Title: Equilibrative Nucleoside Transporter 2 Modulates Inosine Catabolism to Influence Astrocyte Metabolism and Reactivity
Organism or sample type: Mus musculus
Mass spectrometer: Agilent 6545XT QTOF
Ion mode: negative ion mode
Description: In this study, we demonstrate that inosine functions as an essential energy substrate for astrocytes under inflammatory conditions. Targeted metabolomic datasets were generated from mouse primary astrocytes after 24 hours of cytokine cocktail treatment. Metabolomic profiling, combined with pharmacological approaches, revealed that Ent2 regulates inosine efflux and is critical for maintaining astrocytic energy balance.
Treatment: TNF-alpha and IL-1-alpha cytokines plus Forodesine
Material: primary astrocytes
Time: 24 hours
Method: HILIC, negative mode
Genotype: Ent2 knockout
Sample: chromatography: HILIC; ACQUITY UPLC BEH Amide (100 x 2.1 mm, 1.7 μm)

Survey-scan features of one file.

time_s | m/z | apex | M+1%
225 | 895.0 | 5.2e3 | 20
225 | 879.0 | 4.5e3 | 17
225 | 977.0 | 3.2e3 | 28
225 | 961.0 | 2.1e3 | 23
225 | 1059.0 | 1.3e3 | -
225 | 903.0 | 8.7e2 | -
225 | 1043.0 | 8.0e2 | -
225 | 1141.0 | 7.6e2 | -
225 | 1223.0 | 5.6e2 | -
225 | 1067.0 | 5.4e2 | -
225 | 1018.0 | 4.4e2 | -
226 | 575.0 | 2.6e3 | 14
226 | 657.0 | 2.0e3 | 18
226 | 739.0 | 1.6e3 | -
226 | 837.0 | 1.5e3 | 19
226 | 919.0 | 1.5e3 | -
226 | 821.0 | 1.0e3 | -
226 | 1001.0 | 9.2e2 | -
226 | 1083.0 | 4.8e2 | -
226 | 591.0 | 3.9e2 | -
226 | 411.0 | 3.4e3 | -
226 | 493.0 | 2.0e3 | -
226 | 673.0 | 1.9e3 | -
226 | 755.0 | 1.7e3 | 22
226 | 427.0 | 1.3e3 | -
226 | 509.0 | 1.0e3 | -
226 | 127.0 | 5.0e2 | -
227 | 345.0 | 3.7e3 | -
227 | 329.0 | 3.4e3 | -
227 | 591.0 | 2.4e3 | -
227 | 509.0 | 1.4e3 | -
227 | 770.9 | 1.2e3 | -
227 | 852.9 | 1.1e3 | -
227 | 525.0 | 8.7e2 | -
227 | 607.0 | 4.2e2 | -
227 | 263.0 | 2.1e3 | -
227 | 606.9 | 1.7e3 | -
227 | 427.0 | 1.6e3 | -
227 | 443.0 | 7.7e2 | -
227 | 786.9 | 5.9e2 | -
227 | 868.9 | 5.9e2 | -
228 | 181.0 | 1.3e3 | -
228 | 524.9 | 1.0e3 | -
228 | 622.9 | 8.5e2 | -
228 | 704.9 | 6.1e2 | -
228 | 337.0 | 5.4e2 | -
228 | 247.0 | 1.9e3 | -
228 | 345.0 | 1.4e3 | -
228 | 442.9 | 8.7e2 | -
228 | 540.9 | 8.1e2 | -
228 | 376.9 | 5.4e2 | -
229 | 99.0 | 2.3e3 | -
229 | 360.9 | 1.0e3 | -
230 | 157.0 | 6.1e3 | -
230 | 159.0 | 4.3e2 | -
230 | 119.0 | 6.8e3 | -
230 | 221.0 | 6.0e2 | -
231 | 115.0 | 3.9e2 | -
233 | 278.9 | 5.7e2 | -
233 | 195.1 | 4.9e2 | -
235 | 85.0 | 9.1e2 | -
235 | 61.0 | 4.4e2 | -
238 | 227.1 | 3.8e2 | -
239 | 100.9 | 6.4e3 | -
239 | 83.0 | 2.8e3 | -
240 | 98.9 | 2.5e4 | -
240 | 127.1 | 1.9e3 | -
240 | 145.1 | 1.1e4 | 6
240 | 128.0 | 5.7e2 | -
241 | 183.0 | 1.1e3 | -
241 | 167.0 | 8.9e2 | -
241 | 84.0 | 4.2e2 | -
243 | 74.0 | 1.5e3 | -
243 | 131.0 | 5.0e2 | -
244 | 104.0 | 2.6e3 | -
247 | 242.1 | 1.7e4 | 7
247 | 316.1 | 8.1e3 | 8
247 | 168.0 | 6.2e2 | -
247 | 171.0 | 9.7e2 | -
248 | 161.0 | 4.2e2 | -
248 | 153.0 | 4.0e2 | -
248 | 99.0 | 7.7e2 | -
248 | 154.9 | 3.9e2 | -
250 | 220.9 | 4.6e2 | -
252 | 151.0 | 4.0e2 | -
253 | 85.0 | 3.4e4 | 3
253 | 167.0 | 5.4e2 | -
253 | 129.0 | 2.5e3 | -
254 | 87.0 | 2.3e3 | -
254 | 131.0 | 5.9e2 | -
255 | 236.9 | 4.0e2 | -
256 | 214.0 | 8.5e3 | 6
256 | 79.0 | 1.6e3 | -
256 | 140.0 | 9.7e2 | -
256 | 536.1 | 9.4e2 | -
256 | 173.0 | 3.8e2 | -
258 | 98.9 | 2.5e4 | -
258 | 100.9 | 6.2e3 | -
260 | 320.1 | 7.6e2 | -
260 | 125.0 | 9.1e2 | -
261 | 179.1 | 6.5e4 | 4
261 | 359.1 | 1.2e3 | -
261 | 99.0 | 9.6e2 | -
261 | 97.0 | 3.9e2 | -
262 | 161.0 | 3.7e3 | 6
262 | 239.1 | 6.1e2 | -
262 | 146.0 | 4.0e2 | -
262 | 87.0 | 3.7e3 | -
263 | 318.1 | 3.9e2 | -
265 | 255.2 | 3.8e2 | -
266 | 154.9 | 3.8e2 | -
267 | 324.1 | 4.1e2 | -
268 | 117.0 | 1.4e3 | -
268 | 73.0 | 8.5e3 | -
269 | 288.1 | 4.1e2 | -
269 | 174.0 | 3.5e3 | -
269 | 130.1 | 3.1e3 | -
269 | 147.0 | 1.1e3 | -
269 | 115.0 | 7.2e2 | -
269 | 101.0 | 5.8e2 | -
270 | 421.1 | 1.9e4 | 10
270 | 88.0 | 4.4e3 | -
270 | 306.1 | 4.3e3 | 9
270 | 459.0 | 9.8e2 | -
270 | 71.0 | 7.8e2 | -
270 | 103.0 | 6.8e2 | -
270 | 272.1 | 6.8e2 | -
270 | 419.1 | 3.1e3 | 16
270 | 129.0 | 7.1e2 | -
272 | 184.0 | 2.1e3 | -
272 | 85.0 | 1.1e3 | -
272 | 331.1 | 5.7e2 | -
272 | 102.1 | 3.1e4 | 4
272 | 146.0 | 2.6e4 | 5
272 | 128.0 | 5.5e3 | -
272 | 168.0 | 1.4e3 | -
273 | 74.0 | 5.9e2 | -
275 | 61.0 | 4.9e2 | -
275 | 157.0 | 4.2e2 | -
276 | 307.1 | 9.0e2 | -
278 | 88.0 | 1.1e4 | -
278 | 132.0 | 9.9e3 | 3
278 | 170.0 | 6.6e2 | -
278 | 154.0 | 5.8e2 | -
279 | 72.0 | 5.1e2 | -
280 | 89.0 | 2.1e3 | -
280 | 115.0 | 5.3e3 | -
280 | 71.0 | 5.2e3 | -
280 | 73.0 | 3.2e3 | -
281 | 133.0 | 5.9e3 | -
281 | 225.1 | 2.4e3 | -
282 | 160.1 | 8.8e2 | -
287 | 157.0 | 8.3e2 | -
289 | 59.0 | 1.0e3 | -
291 | 386.0 | 2.8e3 | -
292 | 79.0 | 3.3e3 | -
292 | 81.0 | 2.1e3 | -
293 | 434.1 | 7.2e2 | -
299 | 141.0 | 1.1e3 | -
301 | 346.1 | 2.8e3 | -
303 | 61.0 | 4.3e2 | -
307 | 606.1 | 1.5e4 | 12
307 | 121.0 | 1.9e3 | -
307 | 662.1 | 1.6e3 | 22
307 | 644.0 | 1.2e3 | -
307 | 628.1 | 4.7e2 | -
308 | 540.1 | 1.0e3 | -
308 | 97.0 | 8.4e3 | -
308 | 146.0 | 3.5e3 | -
308 | 80.0 | 1.1e3 | -
308 | 190.0 | 1.0e3 | -
309 | 333.1 | 1.9e3 | -
309 | 77.0 | 1.1e3 | -
309 | 116.9 | 4.5e2 | -
309 | 165.0 | 4.4e2 | -
311 | 157.0 | 4.8e2 | -
312 | 141.0 | 9.1e2 | -
313 | 95.0 | 9.9e2 | -
313 | 173.0 | 1.4e3 | -
314 | 154.9 | 1.3e3 | -
314 | 487.1 | 6.3e2 | -
314 | 197.0 | 5.6e2 | -
314 | 428.0 | 4.5e2 | -
314 | 136.9 | 3.9e2 | -
314 | 613.1 | 3.7e2 | -
314 | 119.0 | 2.1e3 | -
315 | 77.0 | 4.7e3 | -
316 | 323.0 | 6.7e3 | 9
316 | 146.0 | 3.9e3 | 11
316 | 190.0 | 1.1e3 | -
316 | 248.0 | 1.0e3 | -
316 | 317.1 | 8.1e2 | -
317 | 79.0 | 5.8e4 | -
317 | 210.0 | 2.5e3 | -
317 | 97.0 | 1.1e3 | -
317 | 232.0 | 9.4e2 | -
317 | 63.0 | 4.7e2 | -
317 | 199.0 | 4.1e2 | -
317 | 524.1 | 2.0e3 | 21
319 | 85.0 | 8.1e3 | -
319 | 173.0 | 1.2e3 | -
319 | 129.0 | 1.0e3 | -
319 | 111.0 | 6.5e2 | -
319 | 154.9 | 9.0e2 | -
320 | 445.1 | 2.3e3 | -
321 | 347.0 | 3.0e4 | 8
321 | 385.0 | 1.2e3 | -
321 | 369.0 | 6.2e2 | -
323 | 141.0 | 4.8e2 | -
324 | 165.0 | 4.9e2 | -
324 | 154.0 | 6.5e2 | -
324 | 565.0 | 6.3e2 | -
324 | 229.0 | 4.8e2 | -
325 | 196.9 | 6.5e2 | -
326 | 314.9 | 5.9e2 | -
327 | 194.9 | 1.8e4 | -
327 | 176.9 | 8.6e3 | -
327 | 292.9 | 4.2e3 | -
327 | 63.0 | 3.0e3 | -
327 | 254.9 | 1.4e3 | -
327 | 390.9 | 1.4e3 | -
327 | 428.9 | 9.2e2 | -
327 | 314.9 | 8.1e2 | -
327 | 296.9 | 7.9e2 | -
327 | 316.9 | 4.8e2 | -
327 | 512.8 | 4.7e2 | -
327 | 79.0 | 4.8e5 | 0
327 | 97.0 | 1.5e5 | -
327 | 236.9 | 4.4e3 | -
327 | 278.9 | 3.4e3 | -
327 | 174.9 | 1.4e3 | -
327 | 414.8 | 1.4e3 | -
327 | 156.9 | 1.2e3 | -
327 | 334.9 | 1.1e3 | -
327 | 232.9 | 1.0e3 | -
327 | 99.0 | 8.3e2 | -
327 | 199.0 | 6.5e2 | -
327 | 158.9 | 6.4e2 | -
327 | 412.9 | 5.7e2 | -
327 | 260.9 | 5.6e2 | -
327 | 234.9 | 4.9e2 | -
328 | 330.9 | 1.0e3 | -
328 | 216.9 | 8.2e2 | -
328 | 488.9 | 4.7e2 | -
329 | 354.1 | 2.0e3 | -
329 | 250.0 | 7.5e2 | -
329 | 85.0 | 5.2e2 | -
329 | 422.5 | 5.1e2 | -
329 | 129.0 | 5.0e2 | -
329 | 259.0 | 4.4e2 | -
330 | 426.0 | 2.7e4 | 7
330 | 524.0 | 5.9e2 | -
331 | 322.0 | 1.2e3 | -
331 | 178.9 | 1.2e3 | -
333 | 140.0 | 6.4e3 | -
333 | 238.0 | 6.2e2 | -
334 | 167.0 | 2.4e3 | -
335 | 185.0 | 1.4e3 | -
337 | 101.0 | 1.5e3 | -
338 | 338.1 | 1.9e3 | -
338 | 117.0 | 6.2e2 | -
338 | 73.0 | 9.4e2 | -
342 | 147.0 | 1.9e3 | -
342 | 103.0 | 8.7e2 | -
342 | 191.0 | 2.1e4 | 5
342 | 129.0 | 2.8e3 | -
343 | 111.0 | 1.5e4 | -
343 | 85.0 | 1.1e4 | -
343 | 173.0 | 4.7e2 | -
343 | 425.1 | 4.4e2 | -
343 | 726.2 | 2.3e3 | 28
343 | 362.6 | 1.8e3 | -
343 | 363.1 | 8.2e2 | -
343 | 59.0 | 5.5e2 | -
344 | 403.0 | 2.0e3 | -
344 | 168.0 | 4.9e3 | -
344 | 112.0 | 7.3e2 | -
344 | 123.0 | 4.4e2 | -
345 | 87.0 | 1.8e4 | 3
345 | 242.1 | 8.4e2 | -
345 | 86.0 | 4.4e2 | -
345 | 337.0 | 1.2e3 | -
346 | 193.0 | 3.9e2 | -
346 | 67.0 | 4.2e2 | -
347 | 295.0 | 2.8e3 | -
347 | 294.0 | 5.9e2 | -
348 | 610.1 | 4.5e2 | -
350 | 155.0 | 5.7e2 | -
350 | 141.0 | 4.2e2 | -
353 | 592.1 | 1.0e3 | -
354 | 194.9 | 4.5e2 | -
354 | 158.9 | 4.8e2 | -
355 | 543.9 | 1.6e3 | -
355 | 528.0 | 1.1e3 | -
355 | 506.0 | 6.4e4 | 6
355 | 426.0 | 1.0e3 | -
355 | 588.0 | 7.6e2 | -
355 | 201.0 | 4.4e2 | -
356 | 579.0 | 8.9e3 | 10
358 | 302.1 | 5.5e3 | 11
358 | 216.1 | 9.1e2 | -
358 | 320.1 | 8.3e3 | 10
358 | 240.1 | 2.4e3 | -
358 | 110.0 | 1.6e3 | -
358 | 196.1 | 4.2e2 | -
361 | 85.0 | 4.9e3 | -
361 | 435.1 | 4.2e2 | -
362 | 173.1 | 4.1e2 | -
364 | 442.0 | 1.4e3 | -
365 | 436.1 | 1.0e3 | -
365 | 259.0 | 4.8e2 | -
367 | 173.0 | 1.1e3 | -
367 | 59.0 | 5.2e2 | -
368 | 154.9 | 9.2e2 | -
368 | 141.0 | 5.3e2 | -
368 | 176.9 | 5.1e2 | -
369 | 190.0 | 1.7e3 | -
369 | 116.9 | 4.5e2 | -
370 | 194.9 | 7.4e2 | -
370 | 174.9 | 5.9e2 | -
370 | 452.1 | 5.0e2 | -
371 | 79.0 | 9.5e3 | -
371 | 483.0 | 9.4e3 | 7
371 | 520.9 | 5.4e2 | -
371 | 504.9 | 5.2e2 | -
371 | 403.0 | 4.0e2 | -
373 | 742.1 | 5.2e2 | -
374 | 403.6 | 8.6e2 | -
374 | 611.1 | 5.4e4 | 14
374 | 305.1 | 3.0e3 | -
374 | 272.1 | 1.7e3 | -
374 | 633.1 | 1.2e3 | -
374 | 305.6 | 9.2e2 | -
374 | 304.1 | 8.4e2 | -
374 | 667.1 | 7.2e2 | -
374 | 128.0 | 5.4e2 | -
375 | 306.1 | 1.3e3 | -
375 | 669.1 | 4.4e2 | -
375 | 649.1 | 1.2e3 | 28
383 | 482.0 | 1.7e3 | -
383 | 145.1 | 9.5e2 | -
384 | 535.1 | 8.5e2 | -
390 | 522.0 | 2.4e3 | -
390 | 435.1 | 4.6e2 | -
391 | 85.0 | 2.4e3 | -
391 | 295.0 | 7.7e2 | -
398 | 216.1 | 5.1e2 | -
400 | 85.0 | 9.9e2 | -
404 | 85.0 | 8.4e2 | -
405 | 159.1 | 4.4e2 | -
415 | 116.9 | 5.7e2 | -
417 | 79.0 | 2.4e3 | -
422 | 79.0 | 2.4e3 | -
423 | 155.9 | 5.1e2 | -
425 | 79.0 | 2.3e3 | -
430 | 85.0 | 8.6e2 | -
431 | 79.0 | 1.9e3 | -
434 | 79.0 | 2.0e3 | -
438 | 85.0 | 6.4e2 | -
438 | 79.0 | 1.8e3 | -
438 | 175.0 | 5.1e2 | -
439 | 80.9 | 3.8e2 | -
443 | 121.0 | 2.2e3 | -
444 | 79.0 | 1.8e3 | -
448 | 232.9 | 8.8e2 | -
448 | 85.0 | 7.6e2 | -
449 | 194.9 | 1.2e3 | -
450 | 176.9 | 6.8e2 | -
450 | 295.0 | 3.8e2 | -
451 | 79.0 | 1.6e3 | -
451 | 234.0 | 6.1e2 | -
451 | 435.1 | 4.9e2 | -
456 | 234.0 | 6.2e2 | -
458 | 1239.6 | 5.0e2 | -
458 | 1239.4 | 4.2e2 | -
458 | 991.7 | 4.7e2 | -
461 | 85.0 | 6.7e2 | -
461 | 62.0 | 6.0e2 | -
462 | 116.9 | 6.0e2 | -
464 | 191.0 | 1.4e3 | -
466 | 80.9 | 4.0e2 | -
468 | 85.0 | 6.4e2 | -
471 | 197.0 | 1.4e3 | -
471 | 165.0 | 7.2e2 | -
472 | 79.0 | 1.4e3 | -
472 | 77.0 | 1.1e3 | -
476 | 189.0 | 3.8e2 | -
481 | 194.9 | 1.3e3 | -
481 | 255.2 | 3.8e2 | -
488 | 79.0 | 1.1e3 | -
488 | 295.0 | 4.4e2 | -
491 | 79.0 | 1.3e3 | -
498 | 234.0 | 5.3e2 | -
503 | 259.6 | 4.8e2 | -
504 | 272.9 | 4.0e2 | -
507 | 79.0 | 1.2e3 | -
508 | 234.0 | 5.5e2 | -
509 | 435.1 | 1.3e3 | -
511 | 79.0 | 1.0e3 | -
512 | 176.9 | 7.8e2 | -
